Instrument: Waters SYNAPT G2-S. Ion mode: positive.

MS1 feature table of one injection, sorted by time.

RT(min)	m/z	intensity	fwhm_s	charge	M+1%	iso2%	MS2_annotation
11.73	414.7542	1.4e3	46	2	68	-
11.73	689.1959	1.3e3	58	-	-	-
11.79	117.1025	6.4e3	91	-	-	-
11.79	814.2255	1.8e3	74	-	-	-
11.79	451.7359	1.7e3	74	-	-	-
11.79	282.1536	1.3e3	17	-	-	-
11.87	189.1596	6.8e4	58	1	10	-
11.87	696.1502	2.2e3	66	-	-	-
11.87	153.6122	1.7e3	33	-	-	-
11.93	242.6412	4.0e4	34	2	28	-
11.93	484.2743	3.5e4	29	1	27	5
11.93	664.1682	2.1e4	12	1	26	-
11.93	234.1282	4.5e3	38	2	25	-
11.93	351.2374	3.2e3	34	-	-	-
11.93	240.1702	2.5e3	38	-	-	-
11.93	306.2162	2.5e3	41	-	-	-
11.93	144.1384	2.5e3	55	-	-	-
11.93	233.6364	2.0e3	29	-	-	-
11.93	134.0448	1.9e3	34	-	-	-
11.93	197.6438	1.3e3	29	-	-	-
12.01	185.1281	6.4e3	38	2	25	-
12.01	334.2114	1.8e3	29	-	-	-
12.01	814.1595	1.4e3	29	-	-	-
12.01	696.5463	1.3e3	46	-	-	-
12.07	158.9510	1.9e3	33	-	-	-
12.13	309.1645	3.4e3	46	-	-	-
12.13	836.2244	1.8e3	53	-	-	-
12.13	696.3478	1.7e3	95	-	-	-
12.13	273.1439	1.7e3	38	-	-	-
12.22	814.4109	1.9e3	21	-	-	-
12.22	225.1238	1.8e3	71	-	-	-
12.28	471.2160	4.7e3	38	1	18	-
12.28	175.1439	2.6e3	37	-	-	-
12.28	696.3598	2.3e3	29	-	-	-
12.28	536.3079	2.2e3	21	-	-	-
12.28	312.1637	1.9e3	21	-	-	-
12.28	831.4429	1.4e3	59	-	-	-
12.28	295.1491	1.4e3	54	-	-	-
12.28	174.1235	1.3e3	29	-	-	-
12.36	542.1452	1.4e4	29	-	-	-
12.36	428.0347	7.4e3	29	-	-	-
12.36	508.0005	2.6e3	72	-	-	-
12.36	759.7163	1.8e3	41	-	-	-
12.36	504.1905	1.8e3	21	-	-	-
12.36	769.3349	1.3e3	54	-	-	-
12.36	310.2022	1.3e3	50	-	-	-
12.42	543.1299	6.0e4	17	1	18	10
12.42	527.1554	1.6e4	17	-	-	-
12.42	589.2878	3.4e3	17	2	57	-
12.42	526.1723	3.0e3	21	-	-	-
12.42	509.1723	2.3e3	33	-	-	-
12.42	767.3912	1.3e3	38	-	-	-
12.50	613.1565	2.4e5	12	1	22	11
12.50	651.1122	8.5e4	16	-	-	-
12.50	484.1146	3.4e4	12	-	-	-
12.50	635.1379	3.2e4	12	-	-	-
12.50	355.0722	1.7e4	16	-	-	-
12.50	130.0501	1.1e4	16	-	-	-
12.50	775.2077	8.5e3	16	-	-	-
12.50	813.1640	3.8e3	12	1	38	-
12.50	831.4171	3.1e3	100	1	45	-
12.50	814.1486	2.7e3	29	-	-	-
12.50	830.4305	2.2e3	55	-	-	-
12.50	291.1538	2.0e3	55	-	-	-
12.50	760.0616	1.7e3	34	-	-	-
12.50	815.1777	1.3e3	26	-	-	-
12.50	816.2377	1.3e3	34	-	-	-
12.50	631.3546	1.3e3	16	-	-	-
12.56	290.2062	2.8e3	21	-	-	-
12.56	658.0212	2.6e3	29	3	168	-
12.56	689.0455	2.4e3	55	-	-	-
12.56	814.4213	2.0e3	59	-	-	-
12.56	625.3532	1.6e3	21	-	-	-
12.56	848.4427	1.3e3	26	-	-	-
12.62	301.1515	1.7e4	26	1	12	-
12.62	104.1072	5.1e3	21	-	-	-
12.62	276.1911	3.3e3	16	-	-	-
12.62	258.1801	2.3e3	16	-	-	-
12.62	128.0707	1.7e3	33	-	-	-
12.62	347.1205	1.5e3	33	-	-	-
12.71	664.7821	7.1e4	24	2	74	-
12.71	130.0865	4.9e4	38	1	7	-
12.71	635.7673	9.4e3	24	2	66	-
12.71	683.7595	7.5e3	24	2	79	-
12.71	675.7732	4.3e3	29	2	80	-
12.71	147.1129	2.4e3	50	-	-	-
12.71	830.8635	2.1e3	29	-	-	-
12.71	830.0034	1.9e3	29	-	-	-
12.71	559.8097	1.9e3	21	-	-	-
12.71	772.7168	1.7e3	55	3	124	-
12.71	760.3964	1.6e3	50	-	-	-
12.77	416.2175	3.0e3	42	-	-	-
12.77	828.8681	1.9e3	29	-	-	-
12.77	834.4236	1.7e3	34	-	-	-
12.77	830.1433	1.3e3	38	-	-	-
12.91	811.6687	2.0e3	59	-	-	-
12.91	812.4240	1.5e3	29	-	-	-
12.99	811.6077	2.4e3	71	-	-	-
12.99	746.4691	2.2e3	29	-	-	-
12.99	761.2075	2.1e3	38	-	-	-
12.99	762.4026	1.9e3	34	-	-	-
13.05	811.5567	2.4e3	34	-	-	-
13.05	811.4979	1.9e3	37	-	-	-
13.05	811.8569	1.8e3	64	-	-	-
13.05	811.7931	1.7e3	83	-	-	-
13.11	385.7155	3.9e3	26	2	38	-
13.11	746.3804	3.6e3	105	-	-	-
13.11	491.7601	3.1e3	21	-	-	-
13.11	129.1023	2.9e3	29	-	-	-
13.11	793.3889	2.4e3	47	-	-	-
13.11	813.8576	1.7e3	21	-	-	-
13.11	820.4070	1.7e3	29	-	-	-
13.11	689.3500	1.6e3	21	-	-	-
13.19	184.0731	5.1e4	21	-	-	-	C5H15NO4P+
13.19	153.1022	3.8e3	21	-	-	-
13.19	125.0000	3.2e3	17	-	-	-
13.19	561.2825	3.0e3	42	-	-	-
13.19	746.2096	2.5e3	33	2	62	-
13.19	688.9649	2.3e3	67	-	-	-
13.19	846.2668	2.1e3	67	-	-	-
13.19	689.1205	2.1e3	47	-	-	-
13.19	161.1285	2.1e3	17	-	-	-
13.25	144.1021	4.3e3	29	-	-	-
13.25	710.2164	3.8e3	45	-	-	-
13.25	848.3715	3.1e3	50	-	-	-
13.25	793.1972	3.0e3	17	-	-	-
13.25	793.4055	2.7e3	33	-	-	-
13.25	746.3031	2.6e3	59	-	-	-
13.25	303.2018	2.0e3	17	-	-	-
13.25	842.4177	1.9e3	34	-	-	-
13.34	206.1514	1.3e4	64	2	28	-
13.34	251.1132	9.4e3	34	-	-	-
13.34	310.1866	8.4e3	29	-	-	-
13.34	828.7548	3.5e3	17	-	-	-
13.34	444.7282	3.3e3	37	-	-	-
13.34	793.5937	3.0e3	29	-	-	-
13.34	827.7375	2.7e3	50	-	-	-
13.34	746.1267	2.6e3	24	-	-	-
13.34	688.8881	2.2e3	92	-	-	-
13.34	832.0815	2.2e3	33	-	-	-
13.34	831.0558	2.2e3	47	-	-	-
13.34	839.4181	2.0e3	47	-	-	-
13.34	837.4153	1.9e3	71	-	-	-
13.40	709.9294	6.0e3	33	-	-	-
13.40	710.0717	5.7e3	38	-	-	-
13.40	827.9191	5.6e3	29	3	135	-
13.40	709.7875	4.7e3	38	-	-	-
13.40	427.7307	3.0e3	29	-	-	-
13.40	814.0427	2.9e3	76	-	-	-
13.40	689.1969	2.9e3	42	-	-	-
13.48	828.0811	6.7e3	42	2	62	-
13.48	846.1675	3.6e3	26	-	-	-
13.48	846.2512	2.6e3	29	-	-	-
13.48	824.6246	2.4e3	38	-	-	-
13.48	819.8958	2.0e3	29	-	-	-
13.54	615.3467	7.8e3	55	-	-	-
13.54	503.3163	4.5e3	92	-	-	-
13.54	845.9625	4.5e3	59	-	-	-
13.54	705.1306	3.1e3	45	-	-	-
13.54	827.9087	2.5e3	29	-	-	-
13.60	480.7753	8.0e3	16	-	-	-
13.60	769.5077	2.6e3	47	-	-	-
13.60	849.2462	2.4e3	30	-	-	-
13.69	832.3972	3.1e3	29	-	-	-
13.69	807.3872	3.1e3	68	-	-	-
13.69	841.3931	2.2e3	33	-	-	-
13.75	328.6945	1.1e4	21	2	33	-
13.75	769.2407	5.1e3	26	-	-	-
13.75	615.8480	5.0e3	59	2	50	-
13.75	832.6538	4.3e3	25	-	-	-
13.75	841.5074	3.2e3	42	-	-	-
13.75	746.4640	3.1e3	85	-	-	-
13.75	843.1424	3.0e3	30	-	-	-
13.75	799.5351	2.6e3	30	-	-	-
13.75	841.4288	2.5e3	35	-	-	-
13.75	837.7868	2.3e3	38	-	-	-
13.83	769.0594	4.9e3	35	-	-	-
13.83	845.7653	4.1e3	43	-	-	-
13.83	841.6538	3.7e3	26	-	-	-
13.83	783.3698	3.5e3	35	-	-	-
13.83	808.5868	2.8e3	30	-	-	-
13.89	705.1820	2.7e4	21	-	-	-
13.89	839.4043	9.5e3	21	-	-	-
13.89	839.5975	6.1e3	54	-	-	-
13.89	799.6702	5.4e3	21	-	-	-
13.89	839.3670	4.5e3	30	-	-	-
13.89	763.1343	4.2e3	38	-	-	-
13.89	799.3916	4.2e3	34	-	-	-
13.89	840.3934	3.7e3	33	-	-	-
13.89	839.0909	3.4e3	33	-	-	-
13.89	838.4026	3.3e3	47	-	-	-
13.89	842.6599	3.1e3	26	-	-	-
13.89	769.6019	3.1e3	30	-	-	-
13.89	841.7466	2.4e3	30	-	-	-
13.97	763.1790	1.1e4	21	-	-	-
13.97	799.4808	9.5e3	12	-	-	-
13.97	839.3483	7.0e3	25	-	-	-
13.97	799.5724	6.9e3	30	1	38	-
13.97	839.2975	5.7e3	38	-	-	-
13.97	837.2026	5.4e3	47	-	-	-
